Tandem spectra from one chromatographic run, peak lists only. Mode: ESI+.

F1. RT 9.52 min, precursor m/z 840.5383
157.1278[4.5]
184.0744[6.1]
313.2581[4.1]
354.1701[3.4]
367.2953[3.7]
504.3105[6.8]
521.3181[3.4]
566.2780[3.5]
584.3001[47.6]
585.3039[15.4]
586.3018[4.3]
596.2635[3.3]
838.5850[4.7]
840.5410[100.0]

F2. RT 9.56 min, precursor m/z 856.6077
184.0714[7.2]
253.1924[5.9]
379.2997[14.9]
380.3022[7.7]
504.3134[100.0]
505.3222[24.2]
506.3117[7.1]
586.2250[5.6]
598.2526[9.2]
599.2639[5.4]
601.2745[4.7]
604.2463[9.6]
618.2137[8.4]
760.5617[4.4]

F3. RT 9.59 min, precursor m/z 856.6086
126.0213[8.4]
145.1024[8.2]
184.0716[22.3]
213.1724[9.1]
241.1952[10.4]
253.1932[9.2]
267.9995[8.3]
379.3011[28.2]
504.3133[100.0]
505.3189[40.4]
506.3177[11.7]
586.2217[12.2]
597.2512[10.1]
604.2428[11.1]

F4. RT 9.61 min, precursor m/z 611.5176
109.1016[4.3]
121.1033[3.5]
265.2459[3.7]
265.2728[4.4]
283.2646[6.7]
284.2673[6.6]
301.2683[4.0]
311.2899[6.3]
336.2914[5.3]
494.4233[3.6]
609.3384[19.4]
609.4987[8.0]
611.5213[100.0]

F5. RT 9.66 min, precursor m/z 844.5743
148.0040[71.2]
184.0709[9.3]
401.2800[9.9]
505.3246[9.7]
526.2961[100.0]
527.3023[22.9]
528.3101[14.5]
544.3072[58.4]
545.3077[18.3]
562.3130[19.5]
563.3220[19.3]
826.5684[12.0]
841.5436[9.6]
844.5756[31.7]

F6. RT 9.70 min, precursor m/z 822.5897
148.0042[13.8]
184.0760[13.5]
213.1659[8.0]
241.1961[6.8]
250.1133[8.1]
379.3026[30.0]
504.3120[100.0]
505.3154[28.3]
506.3215[8.9]
526.3033[10.1]
527.2987[17.0]
528.2996[6.7]
544.3041[13.0]
546.3036[6.8]

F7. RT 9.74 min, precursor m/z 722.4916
439.2036[19.0]
440.2061[4.8]
495.2659[92.4]
496.2696[26.0]
551.3285[100.0]
552.3323[34.9]
553.3329[7.7]
607.3908[83.7]
608.3947[30.9]
609.3953[7.8]
663.4545[44.6]
664.4585[19.5]
665.4625[4.0]
685.4349[25.6]

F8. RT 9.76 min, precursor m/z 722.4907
439.2030[18.1]
440.2082[5.0]
495.2663[94.9]
496.2691[26.8]
497.2728[4.9]
551.3286[100.0]
552.3319[36.7]
553.3353[6.0]
607.3908[73.0]
608.3942[30.2]
609.3972[6.1]
663.4536[39.0]
664.4573[17.7]
685.4365[19.8]

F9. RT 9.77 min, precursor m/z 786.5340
124.0873[100.0]
125.0829[19.2]
184.0717[6.8]
439.2000[6.3]
495.2653[30.4]
496.2688[8.6]
551.3299[41.9]
552.3338[11.2]
607.3902[28.4]
608.3969[12.7]
663.4555[17.7]
664.4594[11.7]

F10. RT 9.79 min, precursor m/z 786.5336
123.0926[5.8]
124.0873[100.0]
125.0801[29.3]
184.0743[31.9]
495.2646[35.6]
496.2667[12.6]
551.3281[39.1]
552.3330[8.0]
607.3925[26.6]
608.3920[14.9]
663.4485[21.0]
664.4577[4.8]

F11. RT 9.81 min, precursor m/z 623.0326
331.9534[10.7]
351.9598[8.2]
393.9711[20.1]
413.9764[14.0]
415.9720[12.8]
455.9867[21.0]
457.9849[5.4]
475.9941[20.5]
477.9895[38.6]
478.9875[5.6]
540.0067[93.2]
541.0098[10.5]
558.0173[29.6]
623.0322[100.0]

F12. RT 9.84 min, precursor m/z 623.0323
289.9429[6.7]
331.9539[11.1]
351.9628[9.1]
393.9707[20.4]
413.9778[16.5]
415.9711[15.3]
455.9871[19.7]
457.9820[6.3]
475.9948[21.5]
477.9904[39.5]
540.0060[100.0]
541.0105[11.5]
558.0176[32.4]
623.0326[95.0]

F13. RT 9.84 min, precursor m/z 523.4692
184.0761[5.0]
521.3766[5.8]
523.4688[100.0]

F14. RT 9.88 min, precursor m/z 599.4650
115.9660[6.0]
215.0377[4.0]
237.2162[3.4]
282.2791[3.8]
283.2668[3.4]
313.2685[6.0]
347.1937[3.8]
581.4833[3.9]
599.4644[100.0]

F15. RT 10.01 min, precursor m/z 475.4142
107.0508[100.0]
108.0536[23.7]
121.0666[10.1]
149.0593[31.4]
150.0723[4.7]
163.1114[36.3]
164.1138[4.8]
185.1378[4.9]
205.1222[13.2]

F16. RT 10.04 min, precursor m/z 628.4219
249.0810[16.6]
311.0822[14.0]
325.0938[16.8]
353.1198[14.0]
529.3214[25.3]
530.3260[32.9]
572.3745[100.0]
573.3751[32.5]
574.3683[16.9]
587.3879[34.8]
588.4027[23.7]
589.4009[19.6]
590.4078[13.8]
605.4086[28.9]

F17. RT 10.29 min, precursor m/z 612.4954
147.1201[6.0]
217.0292[5.5]
257.1658[5.8]
264.2676[6.2]
281.1006[5.6]
313.2743[5.8]
358.2157[6.8]
511.3729[46.0]
512.3809[10.0]
513.3990[5.9]
609.3834[6.4]
610.3403[8.0]
610.3844[6.7]
612.4913[100.0]

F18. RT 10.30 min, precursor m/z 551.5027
135.9702[12.8]
176.0488[7.0]
195.1030[5.6]
223.0618[9.5]
293.1797[7.0]
296.3045[6.8]
298.3493[6.3]
310.3147[9.0]
509.9844[6.0]
549.3843[7.2]
551.5005[100.0]

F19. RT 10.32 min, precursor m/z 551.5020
156.9895[5.2]
282.2754[8.3]
296.2570[5.4]
296.2945[8.0]
313.0926[6.5]
497.3901[5.3]
506.9688[5.4]
548.4548[6.7]
551.5035[100.0]

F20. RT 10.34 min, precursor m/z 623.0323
289.9447[9.1]
331.9555[14.1]
351.9573[7.2]
393.9717[27.1]
413.9787[16.2]
415.9713[16.9]
455.9874[18.3]
457.9852[6.9]
475.9948[21.2]
477.9890[35.6]
540.0067[100.0]
541.0061[10.9]
558.0164[29.2]
623.0333[98.9]

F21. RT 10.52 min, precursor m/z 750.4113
709.3813[100.0]
710.3856[44.0]
711.3802[56.7]
712.3797[15.2]

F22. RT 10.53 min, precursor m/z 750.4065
709.3811[100.0]
710.3838[43.9]
711.3804[53.9]
712.3828[16.4]

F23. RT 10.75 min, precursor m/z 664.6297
115.9633[9.9]
136.0644[6.9]
252.2676[29.9]
253.2693[14.1]
264.2678[100.0]
265.2751[19.1]
268.1562[5.5]
275.1355[5.6]
282.2780[26.3]
283.2854[6.6]
439.2019[5.6]
495.2622[7.4]
628.6119[5.4]
661.4972[6.0]

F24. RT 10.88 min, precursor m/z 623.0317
331.9541[10.6]
351.9601[10.6]
353.9596[12.9]
373.9664[8.9]
393.9713[19.2]
413.9758[12.4]
415.9723[20.4]
455.9880[25.3]
475.9942[30.8]
477.9867[36.8]
540.0052[100.0]
541.0098[13.5]
558.0195[41.8]
623.0297[93.8]

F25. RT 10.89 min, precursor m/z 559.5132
147.0402[5.4]
181.0854[4.3]
191.0679[4.3]
557.4241[4.3]
559.5162[100.0]

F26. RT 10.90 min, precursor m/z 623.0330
331.9551[15.8]
333.9472[6.7]
351.9626[7.9]
393.9684[22.1]
413.9757[20.8]
415.9720[8.0]
455.9871[16.6]
475.9937[23.6]
477.9893[36.8]
540.0050[100.0]
541.0061[15.2]
558.0168[37.1]
621.4216[9.0]
623.0306[90.8]

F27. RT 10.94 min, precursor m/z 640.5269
115.9657[6.0]
133.9810[4.3]
283.2714[11.2]
378.0261[4.5]
638.5152[7.6]
640.5246[100.0]

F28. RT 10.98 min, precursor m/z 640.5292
133.0906[3.8]
135.9682[3.8]
229.0256[3.4]
311.3128[5.9]
384.2899[14.2]
485.3687[5.1]
640.5292[100.0]

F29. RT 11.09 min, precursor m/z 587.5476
133.9789[8.0]
135.0059[5.7]
136.9841[5.5]
137.0496[5.9]
217.0783[5.0]
217.1918[5.0]
293.0122[5.2]
294.9956[5.5]
430.2279[5.1]
431.0721[4.9]
587.5507[100.0]

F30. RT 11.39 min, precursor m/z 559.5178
107.0885[4.9]
124.0858[4.7]
174.0210[4.7]
277.1109[5.2]
287.0038[6.8]
374.9887[4.7]
557.4239[12.6]
559.5165[100.0]

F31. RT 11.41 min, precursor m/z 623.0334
268.9870[9.3]
289.9468[11.3]
331.9528[12.2]
393.9708[18.4]
413.9787[10.6]
415.9764[8.1]
455.9867[11.7]
475.9948[22.6]
477.9869[37.3]
478.9964[8.3]
540.0081[100.0]
540.9974[9.5]
558.0165[29.3]
623.0341[68.7]

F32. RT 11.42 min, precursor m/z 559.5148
286.9840[7.2]
497.8184[5.2]
557.4600[5.2]
559.5175[100.0]

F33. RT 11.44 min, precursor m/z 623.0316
269.9395[15.1]
329.9597[16.2]
331.9576[30.8]
353.9567[17.3]
393.9699[30.5]
413.9788[31.1]
415.9784[23.0]
455.9875[45.1]
475.9979[37.7]
477.9970[49.6]
540.0049[100.0]
541.0093[22.0]
558.0212[37.0]
623.0322[87.2]

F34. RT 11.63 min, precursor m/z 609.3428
133.0847[5.5]
219.0898[5.9]
311.1541[5.7]
527.0019[12.0]
606.4417[5.6]
609.3433[100.0]

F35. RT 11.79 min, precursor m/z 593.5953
226.9509[5.2]
227.0593[5.5]
309.2898[5.9]
309.3272[22.5]
310.3129[100.0]
311.3113[41.1]
312.3280[8.7]
327.3359[42.9]
427.2503[5.9]
531.2725[5.7]
591.3823[5.5]

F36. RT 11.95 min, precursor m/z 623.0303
125.9979[11.3]
289.9412[10.8]
331.9556[15.4]
393.9715[20.8]
413.9733[19.2]
415.9672[19.0]
455.9866[29.1]
475.9987[21.0]
477.9913[37.6]
540.0067[100.0]
541.0097[15.6]
558.0142[41.9]
621.4175[13.0]
623.0386[63.1]

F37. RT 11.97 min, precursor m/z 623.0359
289.9415[13.8]
331.9549[15.3]
351.9622[12.0]
393.9665[23.4]
413.9705[14.4]
415.9750[22.1]
455.9872[24.3]
475.9931[24.0]
477.9911[40.6]
540.0035[98.8]
541.0008[17.6]
558.0098[25.2]
621.4216[21.2]
623.0276[100.0]

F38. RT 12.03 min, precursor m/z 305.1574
145.0985[6.5]
212.2392[13.5]
215.0739[5.0]
273.1387[3.9]
303.1468[8.3]
305.1563[100.0]

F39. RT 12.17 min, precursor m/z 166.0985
110.0565[4.1]
123.0905[6.1]
124.0886[100.0]
125.0710[4.8]
125.0916[13.7]
148.0899[13.2]
164.1453[9.1]
166.0960[5.3]

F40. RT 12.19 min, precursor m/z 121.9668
107.0644[100.0]
109.0867[37.3]

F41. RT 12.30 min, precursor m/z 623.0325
184.0730[9.1]
331.9550[14.8]
351.9578[9.8]
353.9563[5.9]
393.9700[27.8]
413.9773[15.4]
415.9716[16.5]
455.9856[22.9]
475.9958[23.5]
477.9867[38.4]
540.0060[100.0]
541.0078[11.0]
558.0202[23.8]
623.0314[92.5]

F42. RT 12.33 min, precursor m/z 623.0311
289.9449[6.6]
331.9528[10.4]
351.9622[8.9]
393.9718[21.3]
413.9754[14.1]
415.9707[16.4]
455.9865[18.6]
457.9857[7.1]
475.9956[23.1]
477.9890[41.4]
540.0064[99.4]
541.0094[10.4]
558.0154[27.7]
623.0311[100.0]

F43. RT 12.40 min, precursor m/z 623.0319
289.9437[6.2]
331.9521[10.5]
351.9596[8.2]
393.9714[20.5]
413.9765[14.9]
415.9734[16.0]
455.9876[21.0]
457.9812[7.0]
475.9930[24.5]
477.9889[32.9]
540.0061[100.0]
541.0082[11.3]
558.0159[35.4]
623.0311[88.9]

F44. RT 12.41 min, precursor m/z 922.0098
155.9773[1.4]
184.0745[10.6]
185.0794[2.1]
197.9967[1.2]
251.9098[1.3]
296.8627[1.5]
304.8456[1.5]
378.9604[1.2]
432.9220[1.6]
588.5296[1.2]
622.0248[3.6]
789.9865[2.1]
829.3942[1.3]
922.0081[100.0]

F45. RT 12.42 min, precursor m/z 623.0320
289.9438[6.5]
331.9546[10.6]
351.9611[7.8]
393.9714[19.5]
413.9777[13.2]
415.9727[12.4]
455.9883[17.9]
457.9839[4.6]
475.9937[21.2]
477.9887[34.2]
540.0065[94.4]
541.0089[11.7]
558.0157[28.9]
623.0316[100.0]

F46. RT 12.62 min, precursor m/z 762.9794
184.0726[18.2]
266.9093[13.1]
475.9999[13.5]
540.0022[31.6]
602.0150[55.7]
622.0282[22.1]
677.9640[85.8]
678.9628[14.3]
693.9910[15.1]
695.9755[100.0]
696.9811[26.7]
721.9514[58.8]
722.9624[14.1]
739.9603[67.4]

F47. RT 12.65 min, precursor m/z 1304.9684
253.9082[6.2]
622.0281[9.6]
623.0569[5.6]
683.9575[11.0]
685.9498[8.0]
701.9660[100.0]
702.9627[15.9]
703.9600[32.0]
704.9662[4.6]
705.9905[5.5]
711.9575[9.6]
723.9971[5.0]
851.9086[7.1]
1304.9867[25.6]

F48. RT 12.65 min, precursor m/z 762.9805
284.9243[10.6]
477.9904[11.6]
540.0061[37.1]
602.0234[55.2]
622.0208[15.4]
677.9661[56.2]
678.9734[12.2]
695.9736[100.0]
705.9883[16.1]
711.9675[14.3]
721.9562[56.5]
722.9592[14.5]
739.9642[40.0]
740.9581[14.5]

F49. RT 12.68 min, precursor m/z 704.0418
238.9194[4.5]
248.8994[6.4]
266.9085[5.9]
280.8977[5.0]
283.8878[4.5]
401.0161[5.3]
478.0087[6.2]
553.0967[4.4]
602.0156[16.1]
622.0419[14.9]
640.4186[4.6]
644.0126[100.0]
645.0112[10.6]

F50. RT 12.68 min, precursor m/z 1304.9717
221.0093[4.0]
292.9666[4.3]
622.0288[16.0]
683.9568[16.4]
685.9485[5.1]
701.9598[100.0]
702.9702[10.5]
703.9586[51.2]
704.9581[6.6]
705.9686[6.5]
711.9472[9.6]
724.9857[6.0]
851.9431[4.6]
1304.9680[23.6]

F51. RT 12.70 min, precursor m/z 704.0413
199.9135[5.9]
232.9238[7.1]
288.9201[5.7]
344.8635[5.4]
365.2566[6.5]
463.6853[5.6]
498.0026[5.7]
514.0459[6.7]
598.0237[5.4]
602.0220[20.3]
622.0328[19.0]
644.0114[100.0]
645.0239[14.9]
646.0322[5.5]

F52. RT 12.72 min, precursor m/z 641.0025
159.9706[5.8]
230.8836[6.2]
287.8398[6.1]
338.8421[5.8]
474.0912[6.0]
477.9928[6.9]
479.2685[7.2]
602.0240[100.0]
603.0219[22.9]
622.0225[10.9]
641.0040[7.8]

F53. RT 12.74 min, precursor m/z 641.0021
160.9593[13.0]
250.9348[18.9]
529.7811[13.3]
540.0079[15.2]
542.0003[12.3]
577.7307[11.2]
582.0259[9.8]
602.0243[100.0]
603.0238[29.6]
622.0309[32.5]
623.0282[11.9]

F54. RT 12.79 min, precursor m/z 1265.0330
622.0326[23.6]
644.0093[100.0]
645.0124[14.1]

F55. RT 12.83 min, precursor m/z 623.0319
289.9433[7.7]
331.9539[11.5]
351.9601[8.0]
393.9706[22.0]
413.9761[13.7]
415.9719[14.3]
455.9872[21.2]
457.9829[7.1]
475.9934[23.9]
477.9890[38.9]
540.0059[100.0]
541.0089[12.1]
558.0162[33.6]
623.0323[98.0]

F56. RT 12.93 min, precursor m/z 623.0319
289.9444[6.9]
331.9545[10.9]
351.9597[7.4]
393.9714[21.2]
413.9773[15.3]
415.9720[13.1]
455.9867[20.4]
457.9832[6.7]
475.9935[22.3]
477.9890[39.2]
540.0064[96.4]
541.0086[12.2]
558.0167[33.1]
623.0322[100.0]

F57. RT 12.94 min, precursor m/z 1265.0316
622.0325[19.4]
644.0141[100.0]
645.0259[17.3]
646.0182[4.8]

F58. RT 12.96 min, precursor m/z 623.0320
289.9429[7.1]
331.9538[11.2]
351.9601[7.3]
393.9697[22.3]
395.9664[5.4]
413.9758[13.2]
415.9717[13.4]
455.9881[19.3]
475.9935[22.7]
477.9896[37.2]
540.0060[100.0]
541.0095[11.7]
558.0173[33.6]
623.0318[93.7]

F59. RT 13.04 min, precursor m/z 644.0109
168.0016[5.4]
500.6737[5.1]
602.0272[25.1]
617.9763[5.1]
622.0291[5.6]
637.9694[5.0]
644.0095[100.0]

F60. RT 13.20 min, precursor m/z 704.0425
122.9884[4.4]
435.9759[4.5]
602.0215[9.3]
603.0233[12.4]
622.0299[7.7]
644.0113[100.0]
645.0111[16.5]
685.9709[6.8]

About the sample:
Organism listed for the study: Chordata
Mass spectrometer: maXis
Material: feces (bile acid extract)
Animal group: reptile
Health: no disease reported
Method: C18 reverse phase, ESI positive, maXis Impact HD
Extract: methanol (100%)
Data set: TEST Bile Acids
Tags: Bile Acids
